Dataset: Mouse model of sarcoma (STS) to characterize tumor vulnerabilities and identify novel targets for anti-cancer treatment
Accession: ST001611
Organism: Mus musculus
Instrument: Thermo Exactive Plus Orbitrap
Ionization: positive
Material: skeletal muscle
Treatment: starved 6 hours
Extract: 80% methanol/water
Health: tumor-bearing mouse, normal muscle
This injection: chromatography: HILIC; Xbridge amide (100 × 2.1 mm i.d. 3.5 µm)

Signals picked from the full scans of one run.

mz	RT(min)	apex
384.772	2.69	1.1e6
450.358	2.69	5.9e5
396.311	2.71	6.1e6
243.183	2.71	2.7e6
195.123	2.71	1.7e6
124.052	2.71	1.2e6
485.359	2.71	8.6e5
131.082	2.71	7.0e5
836.544	2.71	7.0e5
239.149	2.73	5.5e6
312.327	2.73	2.6e6
300.202	2.73	2.4e6
283.175	2.73	1.9e6
256.176	2.73	1.0e6
372.310	2.75	6.5e6
568.340	2.75	3.9e6
344.228	2.75	1.3e6
570.357	2.75	5.5e5
370.296	2.77	5.4e6
544.340	2.77	2.8e6
298.097	2.79	7.9e5
526.293	2.83	3.6e6
368.280	2.83	2.6e6
118.086	2.83	1.5e6
480.345	2.83	1.0e6
520.340	2.85	9.9e6
464.314	2.85	1.4e6
466.330	2.85	1.3e6
502.293	2.85	7.3e5
184.074	2.87	8.0e5
344.280	2.89	3.5e6
438.298	2.89	2.6e6
522.356	2.91	6.2e6
546.356	2.91	7.0e5
524.371	2.93	3.8e7
442.353	2.95	1.1e6
510.356	2.95	1.1e6
342.264	2.95	9.1e5
104.107	2.95	5.7e5
422.188	2.97	8.0e5
496.340	2.98	5.0e7
518.322	2.98	6.8e5
388.254	3.00	9.7e5
508.377	3.00	5.7e5
494.325	3.02	7.3e5
440.337	3.02	7.1e5
482.325	3.06	3.4e6
72.080	3.06	8.1e5
480.309	3.06	5.6e5
388.227	3.08	2.3e8
482.361	3.08	1.5e6
366.374	3.08	1.4e6
416.338	3.08	6.5e5
258.149	3.08	6.1e5
454.293	3.10	2.1e6
153.066	3.10	1.4e6
316.249	3.16	1.2e6
192.160	3.18	6.5e5
386.212	3.20	7.7e5
242.100	3.22	1.0e6
139.050	3.28	1.1e6
88.076	3.40	5.3e5
440.410	3.51	9.4e5
804.554	3.55	3.5e6
788.523	3.55	1.1e6
754.538	3.55	4.8e5
220.118	3.59	1.0e7
139.050	3.61	2.7e6
288.217	3.64	1.2e6
830.570	3.66	5.3e6
789.526	3.66	5.5e5
171.149	3.72	6.3e5
137.046	3.87	3.8e6
780.554	3.87	3.3e6
136.062	3.87	9.0e5
792.554	3.87	5.1e5
730.539	3.89	1.2e6
114.066	3.96	7.2e6
137.046	3.96	4.7e6
703.575	4.01	5.5e6
114.066	4.03	1.5e7
756.554	4.10	5.0e6
300.290	4.12	6.4e5
114.066	4.18	2.6e7
227.125	4.18	1.1e6
89.618	4.23	9.9e5
268.104	4.27	1.2e6
89.617	4.30	1.0e6
118.086	4.32	1.6e6
89.729	4.34	8.3e5
89.730	4.43	9.0e5
374.212	4.50	2.2e6
806.569	4.52	3.6e7
89.618	4.52	1.9e6
764.523	4.55	8.4e5
280.275	4.55	7.5e5
118.086	4.59	1.4e6
260.186	4.66	2.0e6
832.585	4.66	1.6e6
252.244	4.66	1.3e6
294.254	4.69	1.1e6
86.951	4.73	6.6e5
89.730	4.73	5.2e5
224.212	4.78	1.2e6
185.111	4.83	1.0e6
198.197	4.85	2.9e6
112.051	4.87	7.6e5
89.618	4.87	7.3e5
782.569	4.92	1.9e7
808.581	4.92	6.8e6
732.554	4.92	3.8e6
790.574	4.92	8.6e5
84.285	4.95	6.2e5
86.951	4.97	9.8e5
130.159	4.99	1.6e6
170.165	5.02	2.6e6
155.154	5.11	6.5e5
212.176	5.16	2.0e6
810.591	5.18	9.4e5
86.951	5.18	8.0e5
84.285	5.21	1.2e6
84.396	5.21	5.9e5
118.086	5.23	1.0e6
137.046	5.25	3.3e6
184.074	5.32	6.5e5
758.569	5.35	2.4e7
137.046	5.35	3.8e6
84.285	5.35	1.2e6
84.396	5.35	5.7e5
269.088	5.35	4.9e5
137.046	5.42	3.5e6
86.096	5.42	6.6e5
84.396	5.49	5.4e5
84.285	5.51	1.2e6
731.607	5.51	1.0e6
784.583	5.61	4.5e6
118.086	5.61	8.9e5
246.170	5.63	1.2e6
785.588	5.73	2.1e6
786.591	5.97	5.8e5
171.149	6.00	5.5e5
86.096	6.02	8.7e5
118.086	6.22	9.2e5
112.051	6.37	9.2e5
166.086	6.52	9.3e6
760.585	6.54	2.8e6
202.180	6.54	2.7e6
834.601	6.54	2.2e6
734.570	6.54	1.2e6
792.554	6.54	6.8e5
132.102	6.54	6.0e5
188.071	6.56	3.0e6
205.097	6.56	2.2e6
761.588	6.61	1.2e6
103.054	6.61	8.5e5
166.086	6.63	1.2e7
120.081	6.63	1.0e7
121.084	6.63	8.9e5
88.076	6.65	4.9e5
86.096	6.67	4.7e6
232.155	6.69	1.2e7
86.097	6.72	5.8e6
132.102	6.78	1.9e7
86.096	6.78	7.2e6
133.105	6.78	1.2e6
146.118	6.82	7.3e5
165.051	6.82	5.0e5
150.113	6.89	4.8e5
136.062	6.91	2.4e6
165.051	6.91	7.4e5
189.074	6.94	8.8e5
276.181	6.96	8.8e5
114.066	6.96	5.2e5
86.096	6.98	7.3e6
100.112	6.98	6.2e6
246.095	7.00	7.4e5
158.013	7.00	5.9e5
118.086	7.03	3.0e7
224.113	7.03	5.8e5
158.118	7.03	5.2e5
119.090	7.09	7.3e6
218.139	7.09	7.1e6
118.086	7.11	1.4e8
150.058	7.11	6.5e6
140.068	7.11	6.2e6
257.147	7.11	5.8e6
235.165	7.11	5.3e6
144.102	7.11	4.3e6
156.042	7.11	2.4e6
133.032	7.11	2.3e6
165.051	7.11	1.4e6
273.121	7.11	7.8e5
104.053	7.11	6.1e5
119.090	7.14	7.8e6
98.975	7.14	2.9e6
140.002	7.14	2.1e6
124.024	7.14	1.8e6
142.035	7.16	1.7e6
126.022	7.18	1.3e8
168.044	7.20	3.5e6
